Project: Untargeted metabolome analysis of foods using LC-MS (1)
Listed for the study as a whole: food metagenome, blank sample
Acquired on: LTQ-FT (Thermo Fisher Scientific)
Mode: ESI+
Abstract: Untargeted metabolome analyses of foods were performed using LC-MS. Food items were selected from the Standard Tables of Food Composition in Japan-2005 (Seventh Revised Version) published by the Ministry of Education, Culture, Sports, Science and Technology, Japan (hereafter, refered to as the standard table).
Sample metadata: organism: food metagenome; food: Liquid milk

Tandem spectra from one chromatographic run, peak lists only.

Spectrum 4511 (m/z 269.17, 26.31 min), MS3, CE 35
```
213.0879 ... 100
212.2576 ... 39
253.1527 ... 10
```

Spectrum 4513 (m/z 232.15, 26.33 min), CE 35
```
173.0513 ... 100
84.8990 ... 31
191.0597 ... 15
```

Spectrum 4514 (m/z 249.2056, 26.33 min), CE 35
```
172.9577 ... 100
231.0070 ... 27
174.9287 ... 6
232.0140 ... 5
```

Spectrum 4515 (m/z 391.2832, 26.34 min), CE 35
```
150.0904 ... 100
148.9504 ... 88
335.7074 ... 74
226.8846 ... 48
261.0225 ... 45
261.9116 ... 37
368.7170 ... 37
167.8185 ... 34
354.2902 ... 21
167.2174 ... 19
```

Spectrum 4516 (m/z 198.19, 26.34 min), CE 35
```
82.9082 ... 100
106.9740 ... 63
96.9875 ... 51
113.9992 ... 51
157.0051 ... 41
121.0591 ... 37
80.9180 ... 34
125.1366 ... 33
180.2133 ... 31
95.0859 ... 28
```

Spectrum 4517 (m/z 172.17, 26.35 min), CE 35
```
130.9522 ... 100
153.9056 ... 31
151.0243 ... 15
155.0546 ... 14
112.9814 ... 13
129.9933 ... 5
148.9397 ... 4
```

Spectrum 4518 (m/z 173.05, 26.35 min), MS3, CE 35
```
84.9809 ... 100
```

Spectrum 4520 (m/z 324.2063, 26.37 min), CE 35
```
268.1332 ... 100
```

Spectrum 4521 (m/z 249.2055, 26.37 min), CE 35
```
172.9951 ... 100
114.8405 ... 26
231.0043 ... 20
174.9518 ... 18
116.9874 ... 17
202.9256 ... 6
205.1706 ... 5
```

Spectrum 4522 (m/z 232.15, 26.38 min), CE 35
```
172.9574 ... 100
84.9135 ... 39
191.0670 ... 15
```

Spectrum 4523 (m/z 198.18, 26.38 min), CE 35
```
109.1506 ... 100
156.1792 ... 71
113.8508 ... 38
139.0884 ... 36
110.9948 ... 25
134.9698 ... 23
97.0886 ... 22
69.0361 ... 20
94.9404 ... 14
```

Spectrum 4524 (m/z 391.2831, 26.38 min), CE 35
```
279.8824 ... 100
384.2535 ... 92
150.0312 ... 78
149.0694 ... 75
351.0831 ... 74
353.0902 ... 63
335.3148 ... 34
375.3053 ... 33
119.8538 ... 33
101.0426 ... 22
```

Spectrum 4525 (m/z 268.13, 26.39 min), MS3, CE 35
```
212.1171 ... 100
252.1643 ... 4
```

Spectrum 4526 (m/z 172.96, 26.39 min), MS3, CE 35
```
84.9172 ... 100
70.6584 ... 8
154.7496 ... 7
```

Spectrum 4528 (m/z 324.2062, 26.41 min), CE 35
```
268.1512 ... 100
```

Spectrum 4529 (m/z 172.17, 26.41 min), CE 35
```
130.9037 ... 100
153.8847 ... 17
150.9653 ... 9
125.9682 ... 9
155.1263 ... 9
129.0943 ... 5
```

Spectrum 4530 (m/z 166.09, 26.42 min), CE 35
```
119.9861 ... 100
148.8389 ... 8
```

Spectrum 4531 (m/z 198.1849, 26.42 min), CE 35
```
97.0526 ... 100
82.8692 ... 93
114.1068 ... 71
121.1150 ... 67
179.9857 ... 56
106.9027 ... 50
111.0435 ... 45
93.0371 ... 41
139.0242 ... 37
162.9699 ... 29
```

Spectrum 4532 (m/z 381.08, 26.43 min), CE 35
```
195.2130 ... 100
362.7264 ... 55
262.7914 ... 49
320.0452 ... 48
283.3221 ... 46
364.0558 ... 39
335.3319 ... 20
```

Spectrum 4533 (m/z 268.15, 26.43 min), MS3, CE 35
```
212.0419 ... 100
252.1480 ... 6
```

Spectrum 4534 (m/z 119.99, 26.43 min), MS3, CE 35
```
93.3654 ... 100
```

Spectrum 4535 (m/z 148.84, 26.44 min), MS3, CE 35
```
131.0914 ... 100
```

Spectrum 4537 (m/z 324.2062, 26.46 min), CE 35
```
268.2019 ... 100
```

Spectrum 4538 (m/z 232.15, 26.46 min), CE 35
```
173.0204 ... 100
84.9631 ... 50
191.1250 ... 26
```

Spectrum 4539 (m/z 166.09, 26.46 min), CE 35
```
120.0242 ... 100
148.9408 ... 9
```

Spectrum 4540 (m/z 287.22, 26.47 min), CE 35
```
253.1715 ... 100
278.0782 ... 60
270.0690 ... 50
227.0121 ... 44
243.7751 ... 28
154.0420 ... 22
246.1180 ... 22
184.9100 ... 21
88.9402 ... 20
225.0490 ... 13
```

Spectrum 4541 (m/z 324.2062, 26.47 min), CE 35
```
269.2556 ... 100
268.2144 ... 18
266.1172 ... 5
288.8630 ... 4
```

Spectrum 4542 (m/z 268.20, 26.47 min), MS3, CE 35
```
212.0439 ... 100
252.2057 ... 7
```

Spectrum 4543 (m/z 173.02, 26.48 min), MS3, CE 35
```
84.9356 ... 100
```

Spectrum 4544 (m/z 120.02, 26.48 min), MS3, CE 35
```
102.9019 ... 100
93.0546 ... 74
91.0130 ... 23
```

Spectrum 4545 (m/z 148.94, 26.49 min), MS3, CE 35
```
130.9660 ... 100
```

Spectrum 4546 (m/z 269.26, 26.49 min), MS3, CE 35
```
213.1568 ... 100
212.0898 ... 28
253.0993 ... 8
```

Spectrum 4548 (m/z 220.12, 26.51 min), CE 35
```
202.1122 ... 100
90.0137 ... 24
184.0851 ... 17
174.0311 ... 4
115.9147 ... 4
```

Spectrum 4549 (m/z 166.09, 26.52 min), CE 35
```
119.9347 ... 100
148.9471 ... 8
```

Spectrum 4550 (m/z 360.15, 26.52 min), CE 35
```
343.1225 ... 100
239.9152 ... 21
351.8626 ... 18
339.1301 ... 14
300.9042 ... 10
289.0344 ... 10
324.8383 ... 10
262.1566 ... 10
328.9810 ... 4
```

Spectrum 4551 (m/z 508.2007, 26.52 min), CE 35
```
166.0305 ... 100
325.0433 ... 27
490.0340 ... 22
327.9515 ... 15
396.2703 ... 12
466.8548 ... 8
306.8607 ... 7
317.0907 ... 5
163.0657 ... 5
343.2169 ... 5
```

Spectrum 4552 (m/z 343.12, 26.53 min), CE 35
```
162.8881 ... 100
306.9483 ... 66
210.7876 ... 59
296.9796 ... 57
325.1478 ... 38
257.2496 ... 30
161.0081 ... 30
330.2241 ... 29
280.1345 ... 26
260.2004 ... 18
```

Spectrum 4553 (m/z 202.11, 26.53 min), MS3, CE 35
```
184.0245 ... 100
174.1171 ... 18
115.9501 ... 15
99.8446 ... 6
141.9235 ... 5
124.0331 ... 5
```

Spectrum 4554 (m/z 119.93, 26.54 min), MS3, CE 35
```
92.8236 ... 100
103.2443 ... 49
```

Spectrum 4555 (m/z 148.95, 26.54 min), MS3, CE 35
```
131.0653 ... 100
```

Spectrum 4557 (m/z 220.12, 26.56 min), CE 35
```
202.0993 ... 100
184.0922 ... 30
89.9758 ... 18
```

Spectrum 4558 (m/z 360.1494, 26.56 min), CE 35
```
342.9282 ... 100
296.7586 ... 54
339.0274 ... 33
314.3413 ... 20
189.2189 ... 19
```

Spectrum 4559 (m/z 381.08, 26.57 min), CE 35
```
362.9165 ... 100
219.5979 ... 36
371.5661 ... 26
```

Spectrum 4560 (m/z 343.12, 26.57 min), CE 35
```
325.1519 ... 100
325.9734 ... 51
334.8407 ... 29
162.9870 ... 23
334.1594 ... 17
306.8757 ... 15
231.2249 ... 14
123.9951 ... 13
277.3470 ... 8
253.7201 ... 4
```

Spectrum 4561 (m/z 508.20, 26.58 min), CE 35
```
166.0678 ... 100
343.2013 ... 49
271.0079 ... 29
264.8453 ... 18
396.0012 ... 12
325.1071 ... 10
```

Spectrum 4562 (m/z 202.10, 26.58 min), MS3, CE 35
```
184.0832 ... 100
115.9771 ... 26
141.9063 ... 18
174.0673 ... 11
```

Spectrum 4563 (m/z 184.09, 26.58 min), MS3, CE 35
```
141.9221 ... 100
166.0509 ... 40
124.0559 ... 21
84.8535 ... 10
156.1544 ... 10
85.8505 ... 6
```

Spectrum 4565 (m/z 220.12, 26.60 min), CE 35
```
202.0729 ... 100
184.0549 ... 24
89.9196 ... 21
173.9876 ... 5
```

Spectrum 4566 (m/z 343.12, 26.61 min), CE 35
```
325.2153 ... 100
261.1706 ... 17
167.1649 ... 13
334.7757 ... 12
330.6703 ... 12
289.0025 ... 11
278.9180 ... 5
```

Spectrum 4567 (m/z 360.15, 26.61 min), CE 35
```
343.1323 ... 100
262.1702 ... 62
328.3459 ... 25
324.8242 ... 21
329.1453 ... 13
194.8255 ... 11
```

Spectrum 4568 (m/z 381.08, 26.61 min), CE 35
```
362.6561 ... 100
353.0264 ... 44
363.2908 ... 18
335.2202 ... 15
```

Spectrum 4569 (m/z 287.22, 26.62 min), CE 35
```
229.0741 ... 100
124.8543 ... 92
244.1852 ... 88
143.0912 ... 59
224.0691 ... 51
159.1216 ... 45
252.8846 ... 44
223.1772 ... 43
160.9661 ... 41
269.9116 ... 40
```

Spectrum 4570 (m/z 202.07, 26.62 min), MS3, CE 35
```
184.0770 ... 100
165.8961 ... 22
174.1836 ... 21
115.9461 ... 21
141.9058 ... 20
156.1928 ... 16
124.0079 ... 8
```

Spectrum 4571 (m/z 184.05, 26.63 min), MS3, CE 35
```
141.8983 ... 100
123.9935 ... 39
166.0930 ... 32
156.1256 ... 10
```

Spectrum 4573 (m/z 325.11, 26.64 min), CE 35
```
269.2723 ... 100
268.1493 ... 75
288.9964 ... 8
```

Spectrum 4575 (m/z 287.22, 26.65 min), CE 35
```
270.0791 ... 100
243.9768 ... 48
269.1288 ... 46
252.8598 ... 33
161.1127 ... 26
200.0161 ... 24
245.1158 ... 21
229.0576 ... 19
226.9199 ... 18
225.1263 ... 16
```

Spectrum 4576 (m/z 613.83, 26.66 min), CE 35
```
499.2603 ... 100
516.3809 ... 80
554.3633 ... 75
593.5515 ... 66
577.2204 ... 63
397.3369 ... 58
484.0197 ... 54
523.0345 ... 45
494.5580 ... 29
433.2554 ... 24
```

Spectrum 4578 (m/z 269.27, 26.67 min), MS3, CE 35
```
213.1539 ... 100
212.0864 ... 42
253.1419 ... 9
```

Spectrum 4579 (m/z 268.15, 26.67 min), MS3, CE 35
```
212.0677 ... 100
252.0364 ... 24
220.9216 ... 6
```

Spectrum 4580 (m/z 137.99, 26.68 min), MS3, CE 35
```
110.8864 ... 100
93.0069 ... 38
```
